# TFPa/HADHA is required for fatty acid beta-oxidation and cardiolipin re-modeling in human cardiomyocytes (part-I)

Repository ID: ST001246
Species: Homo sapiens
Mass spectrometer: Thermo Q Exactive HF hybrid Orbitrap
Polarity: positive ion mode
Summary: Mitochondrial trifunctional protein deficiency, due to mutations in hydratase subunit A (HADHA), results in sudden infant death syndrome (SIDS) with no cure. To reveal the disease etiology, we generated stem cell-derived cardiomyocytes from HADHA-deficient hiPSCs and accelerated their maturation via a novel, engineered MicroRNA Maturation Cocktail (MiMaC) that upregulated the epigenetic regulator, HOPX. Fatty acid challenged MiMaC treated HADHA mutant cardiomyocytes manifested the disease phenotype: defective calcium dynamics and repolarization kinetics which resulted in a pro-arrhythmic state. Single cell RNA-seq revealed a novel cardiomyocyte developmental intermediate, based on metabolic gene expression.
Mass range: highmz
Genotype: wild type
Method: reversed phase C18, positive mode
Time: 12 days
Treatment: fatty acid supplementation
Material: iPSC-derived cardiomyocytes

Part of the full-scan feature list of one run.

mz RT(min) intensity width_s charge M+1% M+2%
1257.073 6.16 3.2e4 4 1 116 -
1535.726 6.16 3.1e4 1 - - -
1422.818 6.16 2.8e4 2 - - -
1485.797 6.16 2.7e4 2 - - -
1330.064 6.16 2.6e4 1 1 75 -
1395.804 6.17 3.0e4 1 - - -
1474.122 6.17 2.2e5 3 1 91 43
1496.106 6.17 1.5e5 3 1 90 -
1518.084 6.17 1.1e5 2 1 80 -
1303.824 6.17 5.6e4 3 - - -
1411.793 6.17 4.3e4 3 1 65 -
1444.826 6.17 3.0e4 3 1 100 -
1356.822 6.17 2.6e4 2 - - -
1319.860 6.17 1.8e5 4 1 85 34
1510.074 6.17 1.7e5 3 1 118 -
1391.792 6.17 1.4e5 5 1 72 49
1532.056 6.17 1.4e5 3 1 101 -
1354.897 6.17 1.3e5 4 1 93 -
1541.067 6.17 9.7e4 2 - - -
1281.842 6.17 8.5e4 3 1 70 31
1360.701 6.17 7.9e4 4 - - -
1382.833 6.17 5.9e4 3 1 48 -
1376.141 6.17 5.1e4 3 1 106 -
1378.832 6.17 5.0e4 5 - - -
1479.440 6.17 4.4e4 1 - - -
1359.601 6.17 4.2e4 4 - - -
1479.790 6.17 4.1e4 3 - - -
1475.939 6.17 4.0e4 1 - - -
1427.839 6.17 3.5e4 3 - - -
1464.943 6.17 2.8e4 3 - - -
1508.435 6.17 2.6e4 1 - - -
1449.747 6.18 3.2e4 3 - - -
1344.163 6.18 9.3e4 2 1 91 38
1356.902 6.18 7.0e4 3 - - -
1343.878 6.18 5.5e4 4 - - -
1315.865 6.18 5.1e4 3 - - -
1582.186 6.18 4.5e4 2 - - -
1542.179 6.18 4.3e4 3 - - -
1481.451 6.18 4.3e4 2 - - -
1394.796 6.18 4.1e4 3 - - -
1470.466 6.18 3.4e4 1 - - -
1342.882 6.18 3.2e4 3 - - -
1477.133 6.18 3.1e4 3 - - -
1343.102 6.18 3.0e4 2 - - -
1382.923 6.18 2.8e4 3 - - -
1451.752 6.18 2.7e4 3 - - -
1508.930 6.18 2.5e4 3 - - -
1334.986 6.19 6.1e4 3 - - -
1360.100 6.19 5.2e4 4 - - -
1889.898 6.19 4.2e4 2 - - -
1304.825 6.19 3.8e4 4 - - -
1478.940 6.19 3.5e4 2 1 108 -
1293.845 6.19 9.7e4 3 1 80 36
1334.087 6.19 8.1e4 3 1 92 23
1569.099 6.19 8.0e4 2 - - -
1493.951 6.19 3.3e4 3 - - -
1476.436 6.19 3.0e4 3 - - -
1492.441 6.19 2.6e4 2 1 127 -
1635.054 6.20 3.3e4 3 - - -
1517.924 6.20 3.3e4 2 - - -
1342.098 6.20 2.8e4 3 - - -
1895.905 6.21 7.9e4 2 1 94 -
1590.179 6.21 6.2e4 4 1 134 -
1568.199 6.21 5.9e4 2 1 90 -
1602.066 6.21 5.2e4 4 - - -
1947.370 6.21 5.0e4 3 1 108 -
1887.900 6.21 4.7e4 3 2 141 -
1591.068 6.21 4.1e4 4 - - -
1955.370 6.21 4.1e4 2 - - -
1589.573 6.21 3.9e4 3 2 116 -
1207.289 6.21 3.5e4 4 - - -
1973.349 6.21 3.4e4 4 1 105 -
1968.350 6.21 2.8e4 3 - - -
1541.124 6.21 2.4e5 3 1 49 -
1561.081 6.21 1.7e5 4 - - -
1349.810 6.21 1.5e5 4 1 78 44
1533.609 6.21 1.4e5 3 1 58 36
1529.109 6.21 1.3e5 3 2 115 -
1532.132 6.21 1.3e5 2 1 67 -
1541.601 6.21 1.2e5 2 2 102 -
1928.880 6.21 1.2e5 3 - - -
1518.620 6.21 1.2e5 3 1 75 26
1522.622 6.21 1.1e5 2 1 66 30
1554.106 6.21 1.1e5 2 1 66 -
1548.595 6.21 9.7e4 2 1 73 -
1544.601 6.21 9.6e4 4 1 113 -
1514.618 6.21 9.3e4 3 1 73 -
1891.401 6.21 9.2e4 1 2 120 -
1895.401 6.21 9.1e4 3 1 74 -
1890.900 6.21 8.9e4 1 1 124 64
1929.375 6.21 8.8e4 3 - - -
1625.044 6.21 8.5e4 4 1 89 -
1905.896 6.21 8.2e4 3 2 117 -
1925.379 6.21 7.9e4 3 2 153 -
1565.163 6.21 7.7e4 4 - - -
1941.875 6.21 7.6e4 1 1 75 -
1933.882 6.21 7.6e4 3 1 83 -
1915.892 6.21 7.6e4 3 1 89 -
1538.606 6.21 7.5e4 3 - - -
1551.095 6.21 7.1e4 3 2 131 -
1525.608 6.21 7.0e4 3 1 125 107
1927.392 6.21 6.7e4 3 - - -
1920.886 6.21 6.5e4 3 2 171 -
1559.588 6.21 6.4e4 3 1 74 -
1936.364 6.21 6.4e4 2 1 91 -
1939.861 6.21 6.3e4 3 - - -
1328.881 6.21 6.3e4 3 1 67 -
1616.035 6.21 6.1e4 4 - - -
1582.068 6.21 6.1e4 5 - - -
1950.858 6.21 5.9e4 3 - - -
1576.083 6.21 5.9e4 5 - - -
1920.387 6.21 5.8e4 2 - - -
1954.878 6.21 5.7e4 4 - - -
1956.860 6.21 5.5e4 4 1 90 -
1561.195 6.21 5.3e4 1 - - -
1506.138 6.21 5.2e4 4 1 73 -
1946.865 6.21 5.1e4 4 - - -
1623.052 6.21 5.0e4 2 - - -
1619.031 6.21 4.8e4 4 1 140 107
1563.583 6.21 4.8e4 4 - - -
1972.849 6.21 4.8e4 2 - - -
1898.392 6.21 4.8e4 3 2 176 -
1557.072 6.21 4.7e4 2 - - -
1951.371 6.21 4.7e4 3 - - -
1651.059 6.21 4.6e4 5 - - -
1571.582 6.21 4.5e4 3 - - -
1477.450 6.21 4.5e4 3 2 94 -
1675.999 6.21 4.4e4 4 1 98 -
1596.571 6.21 4.4e4 4 1 85 -
1974.866 6.21 4.3e4 4 2 148 -
1208.789 6.21 4.3e4 3 - - -
1970.868 6.21 4.2e4 3 - - -
1611.035 6.21 4.2e4 2 - - -
1617.542 6.21 4.1e4 4 2 157 -
1583.181 6.21 4.0e4 3 - - -
1880.904 6.21 4.0e4 2 1 81 -
1884.906 6.21 4.0e4 2 - - -
1569.586 6.21 4.0e4 3 - - -
1233.268 6.21 4.0e4 4 - - -
1953.386 6.21 3.9e4 3 - - -
1967.379 6.21 3.9e4 3 - - -
1976.336 6.21 3.9e4 2 - - -
1587.572 6.21 3.8e4 2 2 123 -
1642.066 6.21 3.6e4 2 - - -
1964.873 6.21 3.5e4 3 - - -
1609.572 6.21 3.4e4 4 - - -
1978.342 6.21 3.2e4 2 - - -
1204.285 6.21 3.1e4 4 2 140 -
1986.357 6.21 3.1e4 3 - - -
1982.357 6.21 2.8e4 2 - - -
1594.220 6.21 2.7e4 2 - - -
1482.452 6.21 2.7e4 2 - - -
1536.600 6.22 8.2e4 3 - - -
1555.589 6.22 7.1e4 3 1 56 53
1930.891 6.22 6.9e4 2 - - -
1923.884 6.22 6.9e4 2 1 138 -
1922.375 6.22 5.8e4 3 2 169 -
1952.880 6.22 5.8e4 4 - - -
1940.376 6.22 5.4e4 4 1 123 -
1943.366 6.22 5.4e4 3 1 132 -
1462.121 6.22 4.4e4 1 1 72 -
1984.361 6.22 4.2e4 2 - - -
1573.581 6.22 4.0e4 3 - - -
1996.855 6.22 3.4e4 2 - - -
1567.210 6.22 3.0e4 2 - - -
1889.399 6.22 2.9e4 3 - - -
1915.396 6.22 7.0e4 3 1 86 -
1966.365 6.22 4.4e4 3 - - -
1966.850 6.22 4.2e4 2 1 106 -
1593.568 6.22 3.9e4 3 - - -
1959.367 6.22 3.9e4 4 1 105 90
1979.859 6.22 3.2e4 2 1 117 -
1988.353 6.22 3.2e4 2 2 137 -
1976.845 6.22 3.0e4 2 1 143 -
1656.037 6.22 3.0e4 2 1 99 -
1606.085 6.22 3.0e4 2 2 143 -
1237.767 6.22 2.9e4 2 2 119 -
1994.857 6.22 2.7e4 3 - - -
1626.562 6.22 2.6e4 2 2 222 -
1562.103 6.23 1.8e5 3 1 78 -
1540.600 6.23 1.1e5 3 - - -
1570.109 6.23 1.1e5 5 1 90 -
1584.092 6.23 1.0e5 4 - - -
1574.080 6.23 1.0e5 4 1 92 -
1914.887 6.23 9.9e4 3 - - -
1537.604 6.23 9.6e4 3 - - -
1569.082 6.23 9.2e4 2 - - -
1928.372 6.23 9.1e4 3 - - -
1921.887 6.23 8.5e4 3 - - -
1586.107 6.23 8.1e4 4 - - -
1531.617 6.23 7.9e4 2 1 37 -
1535.180 6.23 7.7e4 5 - - -
1553.598 6.23 7.6e4 2 1 80 -
1919.895 6.23 7.5e4 3 - - -
1926.889 6.23 7.4e4 4 1 117 -
1931.886 6.23 7.4e4 1 1 103 -
1624.042 6.23 6.9e4 4 - - -
1926.381 6.23 6.7e4 4 - - -
1937.883 6.23 6.4e4 2 1 63 98
1562.584 6.23 6.4e4 3 - - -
